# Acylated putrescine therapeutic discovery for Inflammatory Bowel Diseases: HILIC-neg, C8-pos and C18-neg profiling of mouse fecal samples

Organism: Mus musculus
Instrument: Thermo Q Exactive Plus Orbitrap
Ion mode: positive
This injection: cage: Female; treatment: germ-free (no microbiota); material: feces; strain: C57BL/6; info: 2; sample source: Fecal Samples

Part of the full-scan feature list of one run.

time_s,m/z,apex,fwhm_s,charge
316,483.224,6.9e5,3,-
316,777.526,5.0e5,3,-
317,282.279,1.9e6,4,-
317,640.442,1.8e6,3,-
317,645.396,6.6e5,3,-
317,356.352,5.5e5,4,-
317,497.239,4.5e5,2,-
317,769.040,4.2e5,1,-
317,353.284,1.0e6,2,-
317,614.425,5.6e5,5,-
317,760.577,4.0e5,2,-
317,677.551,6.9e5,3,-
318,726.604,8.0e5,3,-
318,733.520,3.7e5,2,-
318,245.226,3.0e5,11,-
318,771.529,1.1e6,3,1
318,509.239,4.8e5,3,-
318,754.619,4.4e5,2,-
318,330.337,5.4e5,22,-
319,703.000,7.6e5,5,-
319,419.276,6.9e5,4,-
319,489.019,4.8e5,4,-
319,720.581,3.5e5,2,-
319,715.597,3.2e5,3,-
319,584.472,1.5e6,4,-
319,628.497,9.3e5,3,-
319,797.544,8.9e5,2,1
319,482.324,8.8e5,3,-
319,455.267,8.8e5,3,-
319,752.620,8.8e5,4,-
319,672.525,8.5e5,5,1
319,722.581,6.9e5,2,-
319,533.362,5.9e5,4,-
319,377.334,3.8e5,4,-
319,811.559,3.7e5,2,-
319,267.259,1.8e6,4,-
319,441.252,1.6e6,3,1
319,418.332,4.8e5,4,-
319,439.322,4.6e5,4,-
319,371.315,4.0e5,3,-
320,383.295,8.7e5,4,-
320,704.570,5.3e5,3,-
320,303.289,5.1e5,5,-
320,297.279,4.1e5,7,-
320,447.269,9.2e5,4,-
320,467.279,7.0e5,5,-
320,553.379,5.7e5,5,-
320,799.541,4.4e5,4,-
320,397.254,4.3e5,5,-
320,452.394,1.6e6,5,1
320,680.486,1.1e6,5,2
320,721.578,1.1e6,3,-
320,364.341,6.6e5,6,-
320,1031.780,6.4e5,2,-
320,585.476,6.0e5,4,-
320,747.027,5.7e5,6,-
320,506.331,5.2e5,3,-
320,518.370,3.8e5,3,3
320,240.422,3.4e5,4,-
320,408.367,1.2e6,6,-
320,413.343,8.4e5,3,-
320,423.288,7.7e5,4,-
320,592.364,6.0e5,4,-
320,724.512,5.9e5,6,2
320,503.695,5.7e5,3,-
320,768.538,4.3e5,4,2
320,266.248,3.6e5,2,-
321,506.360,1.8e6,4,1
321,396.258,9.8e5,7,-
321,977.709,5.5e5,2,-
321,321.278,5.0e5,5,-
321,347.314,4.7e5,4,-
321,489.354,3.3e5,2,-
321,614.447,3.0e5,6,-
321,703.568,6.1e5,3,-
321,533.027,5.3e5,5,-
321,658.974,5.0e5,7,-
321,391.341,3.9e5,5,-
321,568.388,5.0e5,5,-
321,409.371,3.6e5,6,-
322,399.327,1.8e6,5,-
322,658.473,1.1e6,5,-
322,778.634,9.7e5,2,-
322,702.499,8.9e5,6,-
322,314.305,8.5e5,3,-
322,427.389,6.5e5,5,-
322,508.375,6.4e5,4,-
322,758.536,4.1e5,4,-
322,474.344,3.1e5,4,-
322,753.616,1.3e6,5,1
322,511.287,4.5e5,2,-
322,636.459,4.1e5,5,2
322,806.546,3.0e5,6,-
322,304.284,3.0e5,30,-
322,305.247,6.3e5,3,1
322,543.343,5.5e5,9,-
322,343.194,3.4e5,3,-
322,675.486,1.9e6,4,1
322,691.529,6.3e5,3,1
322,955.726,4.5e5,3,-
322,733.518,4.0e5,4,1
322,553.713,3.6e5,3,-
322,507.272,3.2e5,4,-
322,645.416,3.2e5,3,-
323,759.534,1.3e6,3,1
323,622.420,1.1e6,6,-
323,351.229,1.1e6,3,1
323,296.219,3.6e5,5,-
323,623.434,3.4e5,3,1
323,1080.827,3.1e5,2,-
323,393.278,5.6e5,3,-
323,483.255,5.1e5,3,-
323,879.674,5.0e5,3,1
323,769.557,4.1e5,2,-
323,649.470,3.9e5,4,-
323,919.626,3.0e5,3,-
323,741.545,7.2e5,3,-
323,349.212,6.1e5,4,-
323,418.298,6.0e5,3,-
323,378.232,5.5e5,6,1
323,1081.824,5.4e5,3,1
323,703.503,3.0e5,3,-
324,304.232,1.2e6,3,-
324,917.621,1.0e6,3,-
324,450.298,5.4e5,3,-
324,337.167,5.3e5,6,-
324,351.220,3.8e5,6,-
324,401.197,3.1e5,9,-
324,497.271,3.0e5,3,-
324,337.205,5.3e5,5,-
324,784.064,3.7e5,3,-
324,943.715,3.6e5,3,1
324,379.215,1.1e6,6,-
324,739.531,5.4e5,5,-
324,537.700,5.2e5,5,-
324,806.045,3.6e5,5,1
324,281.247,3.3e5,5,-
325,428.315,1.8e6,4,1
325,336.326,1.2e6,7,-
325,681.505,9.3e5,7,1
325,320.198,7.4e5,5,-
325,918.625,6.5e5,3,-
325,432.383,6.5e5,4,2
325,923.638,6.3e5,5,1
325,969.730,5.9e5,2,1
325,765.542,5.2e5,5,1
325,910.632,4.4e5,3,-
325,323.258,4.3e5,3,-
325,365.200,4.3e5,6,-
325,538.368,4.0e5,1,-
325,783.563,3.6e5,4,-
325,366.262,3.0e5,6,-
325,627.433,6.6e5,6,1
325,265.143,5.3e5,6,-
325,387.181,7.7e5,10,-
325,407.315,6.7e5,3,1
325,538.034,4.2e5,6,-
326,424.342,6.4e5,3,1
326,356.315,3.3e5,3,-
326,429.297,1.1e6,3,1
326,374.307,6.8e5,3,-
326,742.527,4.1e5,5,1
326,528.386,3.9e5,5,-
326,337.329,3.3e5,6,-
326,761.547,3.4e5,3,2
327,308.294,6.1e5,5,-
327,526.288,3.3e5,4,-
327,279.159,3.1e5,34,-
327,504.306,1.2e6,4,1
327,438.298,4.7e5,4,-
328,552.375,4.1e5,7,-
328,558.050,7.0e5,5,3
328,394.331,5.2e5,4,1
328,273.257,3.6e5,3,-
328,552.709,3.5e5,6,3
329,523.042,4.2e5,6,-
329,566.348,3.6e5,7,-
329,401.209,3.6e5,6,1
329,775.546,3.2e5,7,1
330,405.297,1.0e6,5,1
330,508.367,4.1e5,6,3
330,753.533,5.1e5,7,2
330,537.718,3.6e5,6,3
330,383.315,4.6e5,6,1
330,572.726,4.5e5,6,3
330,362.303,3.6e5,4,1
330,449.153,3.4e5,6,1
331,709.508,7.2e5,7,2
331,523.377,4.1e5,5,-
331,424.282,1.7e6,3,1
331,243.215,6.7e5,6,-
331,296.219,5.4e5,6,-
331,587.402,4.0e5,4,3
331,771.645,4.0e5,3,1
331,776.047,3.2e5,5,-
331,395.276,3.0e5,5,1
331,793.627,6.5e5,3,1
331,731.520,4.6e5,8,2
331,493.692,3.1e5,6,-
332,250.178,9.2e5,4,1
